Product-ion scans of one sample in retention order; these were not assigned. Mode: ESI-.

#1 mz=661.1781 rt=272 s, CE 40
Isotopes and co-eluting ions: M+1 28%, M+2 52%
>50%:
213.8935
20-50%:
300.9909
5-20%:
61.0124, 61.9716, 84.1162, 213.9194, 304.7946, 369.0629, 495.8732

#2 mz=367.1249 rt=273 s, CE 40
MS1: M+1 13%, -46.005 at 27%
>50%:
217.8546, 367.1293
20-50%:
59.0129, 300.9824

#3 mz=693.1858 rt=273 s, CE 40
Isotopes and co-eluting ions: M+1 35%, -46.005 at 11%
>50%:
218.8889
20-50%:
300.9969
5-20%:
128.9904, 209.8725, 646.4967

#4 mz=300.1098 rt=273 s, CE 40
>50%:
217.6862
20-50%:
62.3750
5-20%:
55.4131, 61.6932, 129.1969, 157.5279, 159.0770, 231.9323

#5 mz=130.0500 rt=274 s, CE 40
>50%:
62.3881

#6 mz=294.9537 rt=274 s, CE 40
>50%:
59.0126, 71.0131, 89.0238, 158.9790
20-50%:
113.0237, 119.0354, 130.9836, 164.9270

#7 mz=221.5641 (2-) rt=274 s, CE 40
>50%:
153.0187, 192.9285, 217.8698
20-50%:
85.0292, 92.9952, 103.9200, 174.9197, 202.9157, 217.8967, 300.9904

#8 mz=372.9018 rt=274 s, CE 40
>50%:
300.9954
20-50%:
79.0926, 122.0247, 146.9615, 193.8215, 249.0641
5-20%:
52.9565

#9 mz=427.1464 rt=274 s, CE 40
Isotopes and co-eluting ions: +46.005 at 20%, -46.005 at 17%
>50%:
427.1504
20-50%:
53.9326, 55.9790, 59.0131

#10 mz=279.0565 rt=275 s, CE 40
>50%:
214.9859
5-20%:
142.9970, 228.8380

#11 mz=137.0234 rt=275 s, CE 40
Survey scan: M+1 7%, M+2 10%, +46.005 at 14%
>50%:
61.4998, 124.6149

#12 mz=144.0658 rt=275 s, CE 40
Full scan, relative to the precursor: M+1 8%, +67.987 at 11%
>50%:
51.7301, 53.9112, 62.4082, 76.7072, 84.7974, 116.0320

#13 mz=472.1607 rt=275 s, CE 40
>50%:
216.8286
20-50%:
300.9808
5-20%:
51.0026, 85.8821, 144.9811, 151.8567, 198.9260, 201.2582, 318.0992, 329.0044

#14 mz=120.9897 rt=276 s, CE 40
>50%:
72.2449, 78.7226

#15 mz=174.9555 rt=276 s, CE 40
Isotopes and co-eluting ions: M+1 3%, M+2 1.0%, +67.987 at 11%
>50%:
146.9603
20-50%:
118.9652
5-20%:
174.9555
<5%:
131.0701, 160.9765

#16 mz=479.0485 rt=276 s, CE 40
>50%:
96.9594, 411.0662
20-50%:
186.8492, 241.7715, 300.9953

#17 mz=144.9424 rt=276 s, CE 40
>50%:
58.9727, 59.5213, 59.6477, 61.0607, 62.4128, 63.5067, 64.8450, 65.7308, 118.4460

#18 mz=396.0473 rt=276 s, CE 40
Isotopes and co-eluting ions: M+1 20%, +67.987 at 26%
>50%:
233.9958, 301.0020
20-50%:
150.0419, 217.0039, 315.7499

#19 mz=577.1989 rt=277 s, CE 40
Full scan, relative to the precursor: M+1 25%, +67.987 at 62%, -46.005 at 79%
>50%:
217.0423
20-50%:
300.9745, 301.0083, 531.1976
5-20%:
140.8694, 373.0925, 523.8839

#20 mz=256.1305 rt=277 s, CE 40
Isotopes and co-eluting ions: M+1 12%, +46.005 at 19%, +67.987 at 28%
>50%:
256.1303
20-50%:
219.8492
5-20%:
78.0649, 89.0236, 112.0402, 127.0884

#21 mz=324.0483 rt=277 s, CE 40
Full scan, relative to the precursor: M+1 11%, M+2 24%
>50%:
150.0412, 266.0898, 300.9822

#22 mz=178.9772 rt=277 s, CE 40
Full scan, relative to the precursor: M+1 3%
>50%:
134.9870
20-50%:
90.9970, 150.9532, 178.9790
5-20%:
59.0126, 92.9945, 122.9579
<5%:
71.0132, 87.0082, 110.9756

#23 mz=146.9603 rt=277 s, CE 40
>50%:
62.3737, 81.1219, 96.7438, 98.9195, 108.1926, 118.9668, 122.2352, 125.3759, 131.3801

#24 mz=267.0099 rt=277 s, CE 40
>50%:
150.0414, 151.0263, 151.0454
20-50%:
133.0147
5-20%:
59.0129, 108.0201, 134.0187, 138.0855, 176.0571, 177.0610

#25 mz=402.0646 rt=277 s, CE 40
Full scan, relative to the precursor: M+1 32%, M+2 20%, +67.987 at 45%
>50%:
216.0445
20-50%:
150.0423, 266.0931, 300.9763, 334.0822
5-20%:
69.0123, 109.9692, 195.0272, 245.2517, 301.0112

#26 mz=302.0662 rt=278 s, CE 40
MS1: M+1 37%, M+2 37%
>50%:
61.9719, 62.4713, 266.0938
20-50%:
53.5109, 95.6988

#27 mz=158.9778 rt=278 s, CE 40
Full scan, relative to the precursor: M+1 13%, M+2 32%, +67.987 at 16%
>50%:
130.9826
20-50%:
102.9876
5-20%:
86.9926, 92.9956, 114.9877
<5%:
68.9952, 70.9977, 97.0660, 129.0196, 158.9794

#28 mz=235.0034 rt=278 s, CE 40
>50%:
130.9956, 151.0017, 166.9247, 171.0091, 190.9457, 217.1107, 229.8528, 235.0058

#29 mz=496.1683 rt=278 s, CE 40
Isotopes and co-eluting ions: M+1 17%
>50%:
215.0866
20-50%:
301.0006
5-20%:
89.0239, 227.0187

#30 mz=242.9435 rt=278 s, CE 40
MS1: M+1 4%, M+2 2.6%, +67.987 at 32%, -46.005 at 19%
>50%:
146.9604, 174.9556
5-20%:
87.0077, 118.9651, 215.9025, 215.9293
<5%:
93.0342, 111.0452, 128.9971, 155.0359

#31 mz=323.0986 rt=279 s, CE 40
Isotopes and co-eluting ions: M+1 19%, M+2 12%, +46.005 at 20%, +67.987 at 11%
>50%:
59.0132, 221.1903, 323.1013
20-50%:
74.0875, 78.9583, 104.9475, 178.1855

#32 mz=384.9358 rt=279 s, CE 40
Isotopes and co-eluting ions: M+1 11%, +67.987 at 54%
>50%:
112.9851, 300.9984
20-50%:
136.9095, 180.9740
5-20%:
290.2336, 301.3481

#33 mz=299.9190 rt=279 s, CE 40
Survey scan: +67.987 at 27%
>50%:
92.0499, 158.9667, 216.0916, 231.9331
20-50%:
71.9909, 125.1286, 172.0298, 182.9555, 187.9430

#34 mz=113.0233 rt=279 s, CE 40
>50%:
62.4371
20-50%:
50.6466, 65.9650, 70.8540

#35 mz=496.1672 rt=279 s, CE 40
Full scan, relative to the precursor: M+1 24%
>50%:
300.9871, 383.1235
20-50%:
63.0016, 294.3431, 439.9825

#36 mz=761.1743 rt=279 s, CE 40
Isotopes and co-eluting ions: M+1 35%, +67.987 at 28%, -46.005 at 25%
>50%:
216.4955, 216.5223
20-50%:
300.9751
5-20%:
54.0692, 88.5062, 109.4836, 115.6531, 616.8611

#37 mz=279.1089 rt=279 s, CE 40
>50%:
59.0130, 211.0747, 267.3104, 279.1126
20-50%:
116.0322, 119.0341, 203.9440

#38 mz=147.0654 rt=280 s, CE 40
>50%:
52.7681, 59.4065, 61.7483, 62.3963, 66.3063, 66.6311, 81.3172, 84.4313, 118.9660, 139.2473

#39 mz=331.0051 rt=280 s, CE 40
>50%:
125.0234, 137.0238, 168.0058, 263.0214, 300.9973
20-50%:
89.0241, 124.0164, 149.9965, 153.0200, 181.0154

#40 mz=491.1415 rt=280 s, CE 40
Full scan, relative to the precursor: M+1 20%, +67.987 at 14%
>50%:
300.9724, 301.0125, 491.1482
20-50%:
59.0132, 71.0132, 87.0092, 123.0453, 159.0098, 167.0360, 215.0586

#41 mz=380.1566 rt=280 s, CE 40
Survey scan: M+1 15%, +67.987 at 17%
>50%:
380.1562
20-50%:
146.0814
5-20%:
59.0131, 71.0132, 89.0235, 300.9761
<5%:
71.0496, 162.1919, 175.9619, 187.1234

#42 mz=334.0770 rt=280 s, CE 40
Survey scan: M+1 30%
>50%:
150.0412, 266.0896
20-50%:
300.9765
5-20%:
133.0163, 174.8592, 176.0584, 196.2250, 290.3522, 301.0177, 334.0757

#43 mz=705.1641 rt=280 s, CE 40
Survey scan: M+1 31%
>50%:
300.9915
20-50%:
78.9582
5-20%:
64.9438, 72.9399, 216.0500, 468.9372, 524.4310, 524.5200

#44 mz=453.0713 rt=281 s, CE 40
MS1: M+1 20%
>50%:
112.9855, 301.0072
20-50%:
74.9576, 168.7948, 301.0949, 314.0687

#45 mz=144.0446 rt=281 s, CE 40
>50%:
144.0463
20-50%:
64.9804, 84.0151, 86.9342, 94.9291

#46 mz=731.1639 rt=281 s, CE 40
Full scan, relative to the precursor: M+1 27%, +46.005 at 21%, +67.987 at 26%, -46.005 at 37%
>50%:
301.0001
20-50%:
296.2680, 710.9891
5-20%:
290.1108, 386.9138, 481.5218, 643.4286

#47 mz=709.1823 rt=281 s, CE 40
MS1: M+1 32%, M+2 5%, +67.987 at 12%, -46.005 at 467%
>50%:
204.1258, 300.9903, 433.0543, 495.0019
20-50%:
51.0135

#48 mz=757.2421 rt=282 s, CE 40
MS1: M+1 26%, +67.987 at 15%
>50%:
300.9678, 301.0096
20-50%:
100.9174, 199.9963, 244.8759, 286.1600, 540.7439, 711.2127, 711.3471

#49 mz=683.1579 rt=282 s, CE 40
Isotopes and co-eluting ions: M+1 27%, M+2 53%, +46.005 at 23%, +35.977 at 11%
>50%:
215.9722
20-50%:
300.9811
5-20%:
113.0245, 171.2089, 301.0163, 570.9327

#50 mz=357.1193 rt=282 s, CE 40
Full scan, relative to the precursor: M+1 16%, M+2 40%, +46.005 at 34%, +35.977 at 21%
>50%:
195.0674, 215.1700, 357.1243
20-50%:
87.0079, 96.0817, 160.8890, 215.1288, 283.9057

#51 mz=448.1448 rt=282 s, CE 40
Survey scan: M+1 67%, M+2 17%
>50%:
218.0580
20-50%:
122.0250, 300.9807, 380.1609
5-20%:
151.8344, 227.0757, 334.9089

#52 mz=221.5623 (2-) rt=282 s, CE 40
>50%:
153.0184, 301.0012
20-50%:
62.5321, 103.9197, 192.9316
5-20%:
85.0289, 92.9953, 101.0242, 201.0023, 300.9596

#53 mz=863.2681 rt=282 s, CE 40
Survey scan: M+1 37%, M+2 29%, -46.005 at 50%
>50%:
300.9984
20-50%:
199.7967, 499.2073, 615.8016, 709.0421

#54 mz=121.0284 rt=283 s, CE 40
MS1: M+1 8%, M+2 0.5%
>50%:
121.0285
5-20%:
57.8684, 62.4317, 63.4859
<5%:
62.4018, 97.0172

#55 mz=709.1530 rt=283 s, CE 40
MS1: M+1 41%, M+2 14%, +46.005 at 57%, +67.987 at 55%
>50%:
300.9758
20-50%:
105.9042, 301.0175, 322.0058, 417.4189

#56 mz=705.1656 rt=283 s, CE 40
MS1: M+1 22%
>50%:
300.9899
20-50%:
78.9584
5-20%:
98.9545, 253.8317, 509.8890, 705.1745

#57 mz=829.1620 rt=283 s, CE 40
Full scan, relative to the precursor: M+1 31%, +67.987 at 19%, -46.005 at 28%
>50%:
213.5421
20-50%:
300.9940
5-20%:
62.4503, 88.7327, 431.1491
<5%:
66.6716, 71.3102

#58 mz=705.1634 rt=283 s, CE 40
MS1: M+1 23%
>50%:
78.9587, 300.9948
20-50%:
242.1105, 475.3862, 583.8772

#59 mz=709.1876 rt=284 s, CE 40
>50%:
300.9698, 301.0135
20-50%:
58.0672, 143.1505, 156.0870, 621.8668

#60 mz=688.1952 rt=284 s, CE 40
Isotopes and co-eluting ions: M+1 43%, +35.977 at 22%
>50%:
214.8169
20-50%:
61.9872
5-20%:
251.0789, 258.0213, 280.7237, 288.7577, 300.9722, 301.0121

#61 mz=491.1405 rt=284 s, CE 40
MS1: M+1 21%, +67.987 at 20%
>50%:
59.0130, 167.0368, 300.9910, 491.1474
20-50%:
64.8917, 90.8673, 121.0955, 123.0456, 126.9418, 148.8864

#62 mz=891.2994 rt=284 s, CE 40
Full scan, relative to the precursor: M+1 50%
>50%:
300.9990
20-50%:
62.5012, 62.5047, 709.5656
5-20%:
88.6405, 92.9947, 139.2640, 155.4185

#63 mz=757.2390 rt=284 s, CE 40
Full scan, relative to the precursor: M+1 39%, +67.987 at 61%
>50%:
300.9770
20-50%:
650.7606, 709.9828, 710.1005, 752.2048

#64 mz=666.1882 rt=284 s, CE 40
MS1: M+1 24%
>50%:
134.0248, 300.9815
20-50%:
64.9653, 82.0301, 165.7910, 194.1560, 206.9581, 401.7705

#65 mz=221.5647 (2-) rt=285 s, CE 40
>50%:
59.0132, 62.4914, 71.0128, 101.0245, 153.0167, 161.0468, 300.9792
20-50%:
85.0290, 113.0242, 131.0352

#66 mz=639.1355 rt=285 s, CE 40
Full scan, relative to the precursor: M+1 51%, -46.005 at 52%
>50%:
300.9667, 301.0063
20-50%:
484.8111, 519.1670

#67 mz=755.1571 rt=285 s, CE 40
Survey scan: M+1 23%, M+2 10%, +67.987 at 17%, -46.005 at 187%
>50%:
301.0018
20-50%:
710.5869
5-20%:
136.0894, 163.0643, 324.2562

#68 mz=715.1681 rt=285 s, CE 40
>50%:
300.9862
20-50%:
89.0242, 647.1859, 709.7589
5-20%:
243.0522, 259.7397, 364.1638, 496.4675, 647.6165, 709.6396

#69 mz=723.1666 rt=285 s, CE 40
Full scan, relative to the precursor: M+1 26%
>50%:
78.9587, 96.9589, 96.9686, 301.0002
20-50%:
709.7374
5-20%:
118.0334, 316.1780, 516.7759

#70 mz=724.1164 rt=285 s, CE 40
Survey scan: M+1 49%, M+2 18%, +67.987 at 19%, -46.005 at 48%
>50%:
301.0078, 709.5533
20-50%:
78.9582, 96.9600, 96.9693, 171.9468, 300.9662, 458.4147, 459.3110, 599.0347

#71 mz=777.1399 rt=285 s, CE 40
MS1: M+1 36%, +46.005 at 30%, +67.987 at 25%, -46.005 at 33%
>50%:
300.9855
20-50%:
301.0469, 343.3813, 375.6831, 383.2645, 429.1546, 448.0828, 448.1810, 601.1050, 709.5786

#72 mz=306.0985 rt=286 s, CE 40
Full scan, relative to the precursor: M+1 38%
>50%:
144.0447
5-20%:
300.9817
<5%:
63.9766, 128.0349, 143.0471, 160.0078, 215.0430, 249.8023, 270.0821, 301.0238

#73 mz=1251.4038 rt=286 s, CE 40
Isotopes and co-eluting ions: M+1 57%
>50%:
300.9975, 625.2006
20-50%:
713.4854
5-20%:
89.0228, 125.0232, 159.0789, 179.0552, 221.0680, 975.1744, 1005.6260

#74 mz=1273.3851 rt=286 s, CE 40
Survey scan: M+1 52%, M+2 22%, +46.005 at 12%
>50%:
647.1815
20-50%:
243.0479, 300.9707
5-20%:
125.0225, 153.0157, 165.0159, 301.0198, 713.5523
<5%:
500.9673, 600.9411

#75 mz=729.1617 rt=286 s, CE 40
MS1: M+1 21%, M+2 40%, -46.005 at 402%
>50%:
214.7916
20-50%:
300.9755
5-20%:
85.0874, 106.0271, 182.8368, 352.3449

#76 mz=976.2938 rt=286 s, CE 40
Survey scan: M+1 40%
>50%:
300.9789
20-50%:
301.0213, 709.4031
5-20%:
70.9885, 70.9933, 188.1531, 366.3366, 457.4112, 646.9265

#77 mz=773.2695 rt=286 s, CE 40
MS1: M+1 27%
>50%:
301.0027
20-50%:
83.0521, 300.9434, 301.0676, 308.9099, 492.8601, 492.9473, 517.5228, 709.3891

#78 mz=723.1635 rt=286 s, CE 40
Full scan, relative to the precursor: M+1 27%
>50%:
78.9586, 96.9588, 96.9687, 300.9888
5-20%:
63.0296, 177.8433

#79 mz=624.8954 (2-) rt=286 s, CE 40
>50%:
179.0554
20-50%:
89.0232, 101.0233, 119.0339, 125.0232, 214.8378, 221.0668, 485.1542
5-20%:
113.0232, 161.0449

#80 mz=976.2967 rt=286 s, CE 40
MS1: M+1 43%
>50%:
214.0438
20-50%:
214.0177, 301.0026
5-20%:
101.1368, 654.3074

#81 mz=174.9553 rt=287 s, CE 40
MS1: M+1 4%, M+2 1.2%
>50%:
146.9604
20-50%:
118.9652
5-20%:
174.9555
<5%:
85.0649, 102.9704, 113.0599, 115.0390, 131.0705, 157.0504, 160.9763

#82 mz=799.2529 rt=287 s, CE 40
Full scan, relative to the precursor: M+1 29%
>50%:
301.0086
20-50%:
300.9672, 406.3409, 542.0674, 709.5616, 709.6810
5-20%:
89.9570, 161.1225, 173.0473, 434.1047

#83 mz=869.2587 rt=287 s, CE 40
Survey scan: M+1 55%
>50%:
300.9813
20-50%:
86.9396, 166.1535, 220.7851
5-20%:
84.8659, 126.0112, 301.0406

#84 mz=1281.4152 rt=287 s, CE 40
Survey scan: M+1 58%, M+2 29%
>50%:
300.9850
5-20%:
170.8056, 301.0308, 710.6003, 713.7429, 713.9091

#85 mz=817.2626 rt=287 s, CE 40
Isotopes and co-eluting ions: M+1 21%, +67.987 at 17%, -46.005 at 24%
>50%:
300.9839
20-50%:
62.5254, 709.7458
5-20%:
61.2522, 62.5223, 78.7608, 125.1921, 337.4911, 345.5817

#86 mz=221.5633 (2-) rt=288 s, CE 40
>50%:
71.0133, 101.0244, 153.0161, 301.0049
20-50%:
59.0132, 62.5155, 73.0288, 85.0293, 161.0463, 300.9624

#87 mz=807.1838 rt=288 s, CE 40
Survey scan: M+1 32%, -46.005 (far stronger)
>50%:
300.9950
5-20%:
89.8836, 117.0168, 626.2823, 709.9918

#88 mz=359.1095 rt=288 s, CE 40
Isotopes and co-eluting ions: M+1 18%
>50%:
257.0779, 359.1097
20-50%:
124.0394, 213.8418
5-20%:
154.0511, 213.8677, 301.0007
<5%:
65.9669, 93.9240, 220.2325

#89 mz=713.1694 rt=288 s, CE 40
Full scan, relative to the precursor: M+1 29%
>50%:
214.0031
20-50%:
301.0089
5-20%:
213.9783, 229.0339, 300.9660

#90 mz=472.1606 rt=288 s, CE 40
>50%:
472.1547
20-50%:
301.0072
5-20%:
87.9346, 128.0352, 160.0414, 233.0946, 300.1144, 300.9661, 368.4173, 404.1609

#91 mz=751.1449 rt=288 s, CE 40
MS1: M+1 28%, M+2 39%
>50%:
178.0613, 300.9531, 300.9699, 301.0136
20-50%:
331.2148, 361.8092, 506.7792

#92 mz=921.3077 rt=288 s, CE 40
>50%:
300.9827
20-50%:
82.9906, 710.0755
5-20%:
72.8801, 101.8498, 409.1026, 435.8369, 457.7703, 683.2922

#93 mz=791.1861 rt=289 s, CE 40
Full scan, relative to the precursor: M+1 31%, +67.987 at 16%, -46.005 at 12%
>50%:
217.0304
20-50%:
300.9855
5-20%:
202.1489, 225.2444, 240.2112, 308.2690, 329.3255, 743.2854

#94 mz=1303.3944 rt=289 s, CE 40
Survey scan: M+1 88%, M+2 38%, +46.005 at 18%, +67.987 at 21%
>50%:
214.9724
20-50%:
214.9463, 300.9713, 301.0107, 677.1938
5-20%:
254.8822, 434.7957, 675.4581, 817.9472

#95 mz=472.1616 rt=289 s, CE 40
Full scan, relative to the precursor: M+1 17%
>50%:
472.1549
20-50%:
300.1143, 300.9687, 301.0135
5-20%:
74.0825, 128.0353, 147.0321, 160.0412, 309.1665, 404.1635

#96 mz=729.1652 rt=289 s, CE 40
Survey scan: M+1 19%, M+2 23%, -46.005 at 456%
>50%:
300.9912
20-50%:
105.0882, 388.9173, 709.6437

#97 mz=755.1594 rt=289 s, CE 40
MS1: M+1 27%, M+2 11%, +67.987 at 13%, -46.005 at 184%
>50%:
214.7999, 214.8264, 300.9960
5-20%:
58.9411, 158.9422, 160.1718, 164.9911, 542.6284

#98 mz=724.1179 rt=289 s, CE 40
>50%:
300.9765, 301.0099, 678.2206
20-50%:
60.9693, 71.0132, 158.1795, 626.1979

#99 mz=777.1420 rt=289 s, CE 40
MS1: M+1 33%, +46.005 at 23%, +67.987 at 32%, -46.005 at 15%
>50%:
214.2532
20-50%:
300.9950
5-20%:
121.0082, 276.1443, 460.8388

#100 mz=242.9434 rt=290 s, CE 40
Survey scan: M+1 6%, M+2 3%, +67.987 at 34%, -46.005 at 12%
>50%:
146.9602, 174.9553
5-20%:
87.0076, 118.9652, 175.0626, 215.0754, 215.1013
<5%:
128.9965, 131.0724, 160.9777

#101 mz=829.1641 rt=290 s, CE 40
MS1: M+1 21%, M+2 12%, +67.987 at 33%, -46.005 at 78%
>50%:
213.9967
5-20%:
213.9753, 301.0063, 490.3061

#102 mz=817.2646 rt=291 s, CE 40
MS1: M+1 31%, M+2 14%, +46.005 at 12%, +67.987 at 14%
>50%:
214.2562
20-50%:
214.2301, 300.9755
5-20%:
63.9395, 177.9043, 333.2490

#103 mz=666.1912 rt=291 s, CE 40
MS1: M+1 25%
>50%:
134.0249, 300.9873
20-50%:
62.9788, 125.9293, 340.0464, 574.1841, 636.0129

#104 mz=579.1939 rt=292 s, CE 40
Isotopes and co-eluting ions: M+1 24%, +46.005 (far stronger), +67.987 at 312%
>50%:
579.1967
20-50%:
59.0131, 301.0052
5-20%:
71.0132, 82.9883, 101.0244, 112.0186, 300.9714, 316.0631, 486.0384

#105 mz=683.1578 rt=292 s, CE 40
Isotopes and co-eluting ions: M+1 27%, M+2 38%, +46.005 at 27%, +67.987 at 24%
>50%:
217.9379
20-50%:
301.0018, 309.2470, 472.0513
5-20%:
193.9960, 533.8824

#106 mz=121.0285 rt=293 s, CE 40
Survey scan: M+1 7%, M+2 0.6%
>50%:
121.0284
5-20%:
51.4205, 52.6940, 53.8181, 54.3477, 62.4015, 64.4772, 98.8670

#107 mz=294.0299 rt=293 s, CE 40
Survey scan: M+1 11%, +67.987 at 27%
>50%:
294.0295
20-50%:
127.9654, 147.0440, 164.0707, 173.9711, 213.9154
5-20%:
213.8893
<5%:
72.0085, 146.9590, 239.7655

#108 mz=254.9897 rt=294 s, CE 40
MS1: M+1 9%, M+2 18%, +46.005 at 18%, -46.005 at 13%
>50%:
170.9869
20-50%:
104.9958, 142.9937, 152.9978, 187.0625, 190.9956, 217.0614
5-20%:
92.9953, 174.8466, 197.0449

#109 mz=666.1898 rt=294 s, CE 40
>50%:
215.1337, 215.1603
20-50%:
134.0254, 300.9744, 301.0086
5-20%:
388.6857

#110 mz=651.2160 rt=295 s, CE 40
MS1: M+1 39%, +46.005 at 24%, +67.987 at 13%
>50%:
134.0375, 193.0515, 300.9687, 301.0260, 588.9719, 651.2193
20-50%:
125.0803, 221.2056, 577.4462

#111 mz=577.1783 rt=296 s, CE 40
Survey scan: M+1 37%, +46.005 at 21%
>50%:
89.0242, 109.0298, 301.0049, 433.1428, 577.1793
20-50%:
71.0138, 90.9031, 98.9356, 115.9799, 317.8308

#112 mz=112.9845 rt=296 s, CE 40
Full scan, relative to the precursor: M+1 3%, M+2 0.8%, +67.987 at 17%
>50%:
62.3782, 68.9950, 73.2766, 75.0063, 79.3246

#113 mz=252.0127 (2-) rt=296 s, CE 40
>50%:
96.9590, 215.5455
20-50%:
159.9749, 168.0423, 241.0022
5-20%:
62.3983, 79.9568, 153.0199, 183.0684, 301.0046

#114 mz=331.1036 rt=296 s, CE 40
>50%:
89.0232, 153.0184, 215.9266
20-50%:
168.0423, 195.0678, 331.1043
5-20%:
125.0245, 154.0277, 169.0513, 300.9898

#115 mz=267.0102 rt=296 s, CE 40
>50%:
96.9592, 151.0273
20-50%:
116.9957, 119.0115, 142.9955, 163.0023, 164.9979, 183.0093
5-20%:
59.0130, 249.0880

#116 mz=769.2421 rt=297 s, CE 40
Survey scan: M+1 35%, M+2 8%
>50%:
59.0131, 71.0131, 79.9612, 301.0067, 313.9182, 326.7811

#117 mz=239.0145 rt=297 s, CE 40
>50%:
102.9557, 239.0174
20-50%:
114.9997, 135.0075, 152.0119, 155.0137, 167.0354, 175.0195
5-20%:
108.0214, 198.9854

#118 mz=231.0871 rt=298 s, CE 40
>50%:
184.9498, 214.2663
20-50%:
156.9561, 182.9890, 190.9966, 211.0045, 231.0880
5-20%:
116.9950, 118.9949, 163.0016

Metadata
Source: Triticum aestivum
Acquired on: Thermo Q Exactive HF-X Orbitrap
Study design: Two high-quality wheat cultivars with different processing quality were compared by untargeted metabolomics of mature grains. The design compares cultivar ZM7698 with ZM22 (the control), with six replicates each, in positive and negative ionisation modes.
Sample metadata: material: grain; method: negative polarity, C18; strain: Zhengmai 7698; extract: 80% methanol; cultivar: ZM7698
Title: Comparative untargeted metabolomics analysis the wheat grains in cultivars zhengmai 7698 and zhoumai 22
